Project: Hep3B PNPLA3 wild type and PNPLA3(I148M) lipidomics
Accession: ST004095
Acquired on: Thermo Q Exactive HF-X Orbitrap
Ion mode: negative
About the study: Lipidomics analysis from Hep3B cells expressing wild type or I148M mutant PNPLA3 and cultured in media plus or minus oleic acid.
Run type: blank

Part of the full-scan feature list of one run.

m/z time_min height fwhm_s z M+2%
635.635 21.11 1.5e5 84 - -
812.586 21.11 5.0e4 26 - -
663.667 21.13 1.1e5 84 - -
740.847 21.16 4.1e4 12 - -
371.901 21.16 4.0e4 13 - -
649.651 21.19 1.6e5 88 1 -
615.503 21.21 3.8e4 37 - -
841.628 21.24 4.1e4 84 - -
248.886 21.25 4.8e4 18 - -
221.155 21.25 4.6e4 36 - -
214.515 21.27 5.5e4 8 - -
566.560 21.31 6.4e4 83 - -
248.945 21.31 6.0e4 16 - -
795.635 21.31 3.7e4 16 - -
774.644 21.34 3.8e4 10 - -
216.981 21.35 4.4e4 23 - -
243.160 21.37 3.8e4 13 - -
677.682 21.42 1.4e5 77 1 -
653.609 21.42 3.8e4 5 - -
678.548 21.42 3.8e4 46 - -
295.952 21.43 3.9e4 27 - -
664.670 21.45 6.5e4 80 - -
646.857 21.45 4.1e4 16 - -
650.516 21.46 4.9e4 87 - -
1079.859 21.49 3.9e4 15 1 -
214.513 21.51 8.8e4 41 - -
312.172 21.51 5.1e4 33 - -
249.032 21.54 5.4e4 47 - -
297.153 21.55 7.1e4 151 - -
215.129 21.57 3.8e4 26 - -
214.512 21.63 9.2e4 58 - -
739.718 21.63 4.2e4 62 - -
300.919 21.63 3.7e4 10 - -
496.482 21.64 8.7e4 37 - -
204.041 21.66 4.3e4 119 - -
368.962 21.67 2.7e5 214 - -
816.607 21.67 4.2e4 42 - -
668.627 21.69 7.7e4 125 - -
243.160 21.70 4.2e4 37 - -
653.608 21.70 4.0e4 22 - -
741.569 21.70 3.8e4 21 - -
364.880 21.73 4.2e4 91 - -
273.981 21.75 5.1e4 10 - -
226.978 21.76 9.0e5 570 - -
795.636 21.76 5.3e4 12 - -
559.440 21.79 8.4e4 8 - -
473.283 21.79 7.2e4 117 - -
204.970 21.79 5.6e4 19 - -
734.749 21.79 5.2e4 79 - -
407.169 21.79 5.2e4 50 - -
703.591 21.81 6.1e4 86 - -
248.888 21.82 5.5e4 25 - -
621.475 21.82 4.0e4 77 - -
659.454 21.85 4.7e4 29 - -
504.937 21.87 1.7e5 95 - -
761.776 21.87 7.1e4 75 - -
767.749 21.87 4.6e4 12 - -
692.701 21.88 5.6e4 33 - -
640.912 21.88 4.4e4 33 - -
637.590 21.90 9.1e4 69 - -
720.590 21.91 7.8e4 278 - -
213.911 21.91 7.1e4 59 - -
582.881 21.93 4.4e4 11 - -
277.145 21.93 3.9e4 55 - -
1079.859 21.94 4.1e4 29 - -
232.986 21.96 2.4e5 517 - -
691.698 21.96 9.9e4 76 - -
762.779 21.96 5.6e4 72 - -
326.188 21.96 4.6e4 56 - -
678.547 21.96 4.5e4 23 - -
720.733 21.96 4.3e4 67 - -
248.960 21.97 8.4e6 430 - -
667.625 21.97 1.3e5 252 - -
705.714 21.97 1.1e5 68 - -
695.656 21.97 1.0e5 246 - -
456.414 21.97 4.1e4 4 - -
831.647 21.99 4.2e4 14 - -
581.528 22.00 2.0e5 249 - -
250.965 22.00 8.9e4 179 - -
733.745 22.00 8.3e4 80 - -
248.945 22.00 6.2e4 25 - -
410.952 22.00 5.0e4 48 - -
329.233 22.00 4.5e4 34 - -
520.910 22.02 1.1e6 258 1 -
696.658 22.02 7.0e4 14 - -
775.792 22.02 6.1e4 73 - -
717.612 22.02 4.0e4 51 - -
300.976 22.03 1.6e5 408 - -
385.939 22.03 1.3e5 111 - -
1018.841 22.03 4.5e4 99 - -
711.654 22.03 4.2e4 35 - -
271.016 22.05 3.5e5 477 - -
609.559 22.05 2.2e5 252 - -
274.977 22.05 1.7e5 297 - -
831.854 22.05 4.6e4 45 - -
248.948 22.05 3.8e4 5 - -
706.717 22.06 5.6e4 65 - -
625.578 22.06 5.2e4 67 - -
522.914 22.06 4.1e4 32 - -
841.628 22.06 4.1e4 13 - -
216.981 22.06 3.8e4 11 - -
248.887 22.08 4.9e4 6 - -
299.980 22.09 3.8e4 60 - -
297.162 22.11 4.0e4 162 - -
585.534 22.13 4.3e4 29 - -
747.761 22.14 6.4e4 86 1 -
735.582 22.16 3.2e5 464 - -
723.686 22.16 8.5e4 71 - -
685.589 22.16 7.1e4 67 - -
286.027 22.16 6.9e4 113 - -
621.476 22.16 4.9e4 71 - -
520.933 22.16 3.9e4 54 - -
384.935 22.17 1.5e6 345 - -
710.650 22.17 1.5e5 227 - -
249.033 22.17 5.8e4 29 - -
741.570 22.17 4.5e4 31 - -
214.509 22.18 8.7e4 11 - -
713.621 22.21 1.9e5 224 - -
511.474 22.21 6.7e4 91 - -
1079.860 22.21 3.8e4 8 - -
524.513 22.24 8.4e4 170 - -
1012.875 22.24 7.8e4 74 - -
248.945 22.24 6.4e4 12 - -
557.503 22.24 4.7e4 46 - -
709.647 22.26 2.8e5 252 - -
599.508 22.26 5.2e4 17 - -
795.635 22.26 5.1e4 67 - -
249.964 22.27 4.4e5 370 - -
719.729 22.27 7.9e4 80 - -
653.609 22.27 5.0e4 5 - -
845.870 22.27 4.9e4 24 - -
265.148 22.27 4.6e4 91 - -
638.594 22.27 4.2e4 49 - -
249.032 22.29 5.1e4 18 - -
597.547 22.31 6.6e4 71 - -
436.950 22.32 8.4e4 94 - -
789.807 22.32 6.5e4 82 - -
803.823 22.34 5.0e4 75 - -
779.749 22.34 4.9e4 122 - -
817.838 22.34 4.5e4 53 - -
688.958 22.37 3.8e4 60 - -
743.596 22.38 2.0e5 225 - -
244.901 22.38 1.9e5 246 - -
610.562 22.38 1.0e5 227 - -
674.935 22.38 6.0e4 61 - -
430.069 22.38 5.2e4 94 - -
582.880 22.38 4.7e4 28 - -
714.845 22.38 4.5e4 48 - -
723.627 22.40 4.5e4 45 - -
612.565 22.41 1.2e5 237 - -
758.651 22.41 5.1e4 83 - -
214.509 22.43 8.0e4 7 - -
248.886 22.43 5.0e4 27 - -
326.188 22.44 4.7e4 49 - -
1079.858 22.44 4.0e4 36 - -
243.160 22.44 3.8e4 26 - -
248.972 22.46 1.8e5 131 - -
727.601 22.46 1.2e5 199 - -
538.960 22.46 8.1e4 71 - -
317.951 22.46 4.0e4 8 - -
297.059 22.46 3.9e4 77 - -
701.585 22.47 3.2e5 245 - -
751.717 22.47 6.2e4 121 - -
792.860 22.47 5.2e4 74 - -
386.940 22.47 4.9e4 7 - -
774.645 22.47 3.9e4 23 - -
442.894 22.48 6.2e4 151 - -
203.060 22.48 3.9e4 13 - -
582.531 22.50 9.2e4 135 - -
499.418 22.50 4.3e4 93 - -
790.811 22.50 3.9e4 15 - -
333.938 22.52 5.1e4 17 - -
598.550 22.52 4.4e4 15 - -
570.518 22.52 4.1e4 34 - -
439.416 22.53 2.5e5 252 - -
773.642 22.53 6.8e4 88 - -
227.982 22.55 5.8e4 147 - -
462.323 22.56 7.5e4 216 1 -
248.945 22.56 5.9e4 5 - -
412.388 22.58 4.5e4 82 - -
481.333 22.59 9.0e4 209 - -
214.509 22.59 7.6e4 4 - -
1008.902 22.59 4.4e4 11 - -
567.537 22.59 4.1e4 169 - -
407.169 22.59 3.8e4 11 - -
374.907 22.61 7.6e4 181 - -
471.387 22.61 4.8e4 51 - -
764.608 22.61 4.2e4 47 - -
787.829 22.61 4.0e4 8 - -
681.615 22.62 5.9e4 46 1 -
248.890 22.62 5.0e4 30 - -
470.972 22.64 8.9e4 203 - -
599.508 22.64 4.6e4 87 - -
1141.844 22.64 4.5e4 27 - -
714.624 22.65 1.1e5 224 - -
639.594 22.67 1.8e5 266 - -
440.419 22.68 9.0e4 232 - -
482.336 22.70 3.8e4 55 - -
729.616 22.71 1.8e6 271 - -
556.502 22.71 1.8e5 243 - -
744.599 22.71 1.2e5 214 - -
727.648 22.74 1.0e5 48 - -
1007.898 22.74 5.5e4 104 - -
552.545 22.77 5.9e4 113 - -
723.627 22.80 3.9e4 21 - -
513.452 22.81 1.4e5 237 - -
401.926 22.83 4.1e4 52 - -
469.426 22.83 3.8e4 62 - -
274.088 22.86 4.0e4 14 - -
426.404 22.87 7.6e4 221 - -
627.540 22.89 4.2e4 49 - -
486.423 22.90 6.2e4 20 - -
678.547 22.90 5.0e4 53 - -
741.570 22.90 4.0e4 12 - -
329.033 22.92 4.1e5 431 - -
611.563 22.92 2.5e5 253 - -
455.411 22.92 9.0e4 218 - -
306.919 22.92 7.7e4 246 - -
543.445 22.92 4.7e4 17 - -
277.145 22.93 5.7e4 16 - -
557.503 22.93 4.9e4 28 - -
481.463 22.95 3.1e5 254 - -
711.654 22.95 4.2e4 47 - -
439.888 22.95 3.9e4 56 - -
249.034 22.96 4.8e4 43 - -
715.613 22.98 1.1e5 248 - -
728.604 22.99 6.9e4 96 - -
510.881 23.01 6.7e4 104 - -
530.310 23.01 4.0e4 13 - -
678.686 23.01 3.9e4 36 - -
483.442 23.02 1.0e5 238 - -
738.583 23.02 7.3e4 20 - -
236.105 23.02 5.9e4 179 - -
260.036 23.02 3.8e4 26 - -
730.619 23.04 9.2e5 268 - -
293.176 23.04 1.9e5 355 - -
817.839 23.04 3.8e4 34 - -
746.614 23.07 1.1e6 326 - -
761.605 23.07 6.6e4 122 - -
606.948 23.07 6.2e4 120 - -
807.779 23.07 4.5e4 12 - -
803.823 23.07 4.2e4 29 - -
271.228 23.12 4.1e4 40 - -
713.538 23.15 5.5e4 49 - -
752.721 23.15 3.7e4 21 - -
203.929 23.17 4.7e4 31 - -
402.985 23.18 9.5e4 142 - -
741.570 23.18 4.1e4 63 - -
726.645 23.20 3.1e5 285 - -
513.433 23.21 5.4e4 121 - -
221.155 23.21 4.2e4 50 - -
239.092 23.23 5.4e4 26 - -
774.646 23.23 4.5e4 20 - -
658.478 23.23 3.8e4 65 - -
458.392 23.26 4.6e4 44 - -
841.628 23.26 4.1e4 72 - -
608.607 23.26 3.9e4 34 - -
795.588 23.27 5.7e4 34 - -
245.984 23.27 3.8e4 101 - -
655.572 23.29 3.8e4 16 - -
528.470 23.30 2.5e5 241 - -
733.745 23.30 3.9e4 16 - -
299.259 23.33 3.8e4 103 - -
578.869 23.35 5.7e4 96 - -
297.059 23.35 4.1e4 45 - -
453.926 23.35 4.1e4 16 - -
249.033 23.36 4.9e4 24 - -
795.635 23.38 5.3e4 18 - -
711.655 23.38 4.1e4 73 - -
1097.861 23.38 3.8e4 21 - -
410.952 23.39 5.6e4 22 - -
501.441 23.39 5.1e4 8 - -
1079.859 23.39 4.4e4 52 - -
659.454 23.39 4.3e4 58 - -
598.550 23.39 4.1e4 11 - -
401.926 23.39 3.8e4 13 - -
333.938 23.40 3.8e4 72 - -
497.440 23.42 5.3e4 230 - -
685.506 23.43 6.1e4 78 - -
439.889 23.43 4.7e4 15 - -
500.439 23.46 1.6e5 243 - -
529.472 23.46 6.2e4 45 - -
742.923 23.46 4.8e4 36 - -
640.596 23.49 9.6e4 101 - -
265.148 23.49 4.1e4 25 - -
297.059 23.49 3.9e4 71 - -
583.531 23.52 3.2e5 252 - -
745.611 23.54 2.2e6 324 - -
747.617 23.54 3.5e5 279 - -
731.623 23.54 2.6e5 226 - -
498.153 23.54 5.8e4 18 - -
359.071 23.54 4.3e4 24 - -
725.642 23.55 5.9e5 296 - -
555.499 23.55 4.2e5 272 - -
702.588 23.55 1.7e5 249 - -
248.945 23.55 4.7e4 5 - -
627.540 23.55 4.0e4 27 - -
570.518 23.57 4.9e4 57 - -
646.857 23.58 4.7e4 57 - -
330.036 23.58 3.8e4 23 - -
467.447 23.65 2.8e5 281 1 -
1018.841 23.65 4.4e4 7 - -
248.889 23.65 4.3e4 33 - -
815.605 23.68 1.6e5 373 - -
714.845 23.68 4.7e4 43 - -
752.720 23.68 4.3e4 10 - -
585.535 23.68 4.1e4 20 - -
300.920 23.70 4.0e4 90 - -
453.432 23.71 2.8e5 250 - -
743.632 23.73 4.8e4 293 - -
214.512 23.74 6.0e4 7 - -
569.515 23.76 9.8e4 109 - -
566.902 23.76 3.8e4 20 - -
369.338 23.77 5.3e4 19 - -
443.373 23.79 3.9e4 38 - -
752.719 23.80 3.9e4 5 - -
454.435 23.82 1.0e5 230 - -
248.945 23.82 4.7e4 10 - -
816.607 23.82 3.8e4 19 - -
825.633 23.85 5.4e4 106 - -
650.516 23.85 4.1e4 40 - -
622.623 23.86 4.2e4 18 - -
429.357 23.88 3.8e4 41 - -
334.997 23.89 9.0e4 255 - -
811.583 23.91 9.2e4 159 - -
569.495 23.91 4.3e4 9 - -
687.485 23.91 4.0e4 11 - -
541.464 23.92 7.2e4 30 1 -
465.431 23.92 4.3e4 111 - -
495.479 23.93 2.2e5 281 - -
770.575 23.93 7.7e4 57 - -
794.633 23.95 1.5e5 380 - -
248.972 23.99 1.6e5 36 - -
717.612 23.99 4.2e4 150 - -
823.624 24.01 4.4e4 31 - -
742.923 24.01 4.2e4 19 - -
425.400 24.04 2.2e5 252 - -
740.849 24.05 3.8e4 18 - -
553.502 24.07 5.4e4 168 - -
677.682 24.08 5.9e4 11 - -
571.477 24.08 5.3e4 65 - -
383.353 24.11 6.9e4 21 - -
1141.844 24.11 4.7e4 90 - -
779.749 24.11 4.2e4 74 - -
214.508 24.13 8.2e4 59 - -
411.385 24.14 1.3e5 277 - -
542.487 24.14 5.5e4 72 - -
527.467 24.16 5.3e5 259 - -
653.609 24.16 4.1e4 34 - -
484.446 24.16 4.1e4 97 - -
242.176 24.17 5.5e4 50 - -
359.071 24.17 4.8e4 22 - -
724.689 24.19 5.3e4 53 - -
814.602 24.24 5.3e5 507 - -
737.581 24.24 1.3e5 402 - -
621.476 24.24 5.8e4 19 - -
1142.847 24.24 4.8e4 46 - -
638.594 24.24 3.9e4 13 - -
839.619 24.26 1.1e5 65 - -
716.616 24.27 6.1e4 9 - -
608.608 24.27 4.4e4 63 - -
398.372 24.29 5.7e4 70 - -
657.475 24.30 8.2e4 111 - -
214.505 24.32 6.5e4 10 - -
212.911 24.33 4.9e5 476 - -
757.647 24.33 8.9e4 108 - -
249.031 24.33 4.7e4 16 - -
469.914 24.33 3.9e4 10 - -
248.972 24.35 1.6e5 27 - -
587.472 24.38 5.3e4 15 - -
723.627 24.39 4.5e4 92 - -
471.404 24.41 8.1e4 203 - -
543.445 24.41 4.0e4 28 - -
203.929 24.41 3.8e4 74 - -
397.369 24.44 1.7e5 250 - -
482.466 24.44 1.1e5 256 - -
599.508 24.44 5.1e4 50 - -
1013.878 24.44 4.0e4 27 - -
499.436 24.45 3.9e5 253 - -
509.494 24.45 2.4e5 278 - -
732.625 24.45 5.9e4 57 - -
658.478 24.48 3.9e4 43 - -
615.503 24.49 4.3e4 6 - -
860.591 24.51 2.6e5 655 - -
584.534 24.52 1.5e5 232 - -
248.888 24.52 4.3e4 29 - -
699.615 24.52 4.2e4 5 - -
248.945 24.54 4.8e4 14 - -
204.041 24.54 3.9e4 34 - -
682.620 24.57 3.9e4 11 - -
1044.857 24.58 4.9e4 16 1 -
242.995 24.58 4.7e4 24 - -
741.570 24.58 4.0e4 42 - -
752.720 24.58 4.0e4 27 - -
861.593 24.61 1.0e5 161 - -
525.471 24.61 6.1e4 69 - -
329.233 24.61 4.0e4 34 - -
840.622 24.63 7.4e4 95 - -
1097.861 24.63 4.6e4 42 - -
640.912 24.63 4.0e4 18 - -
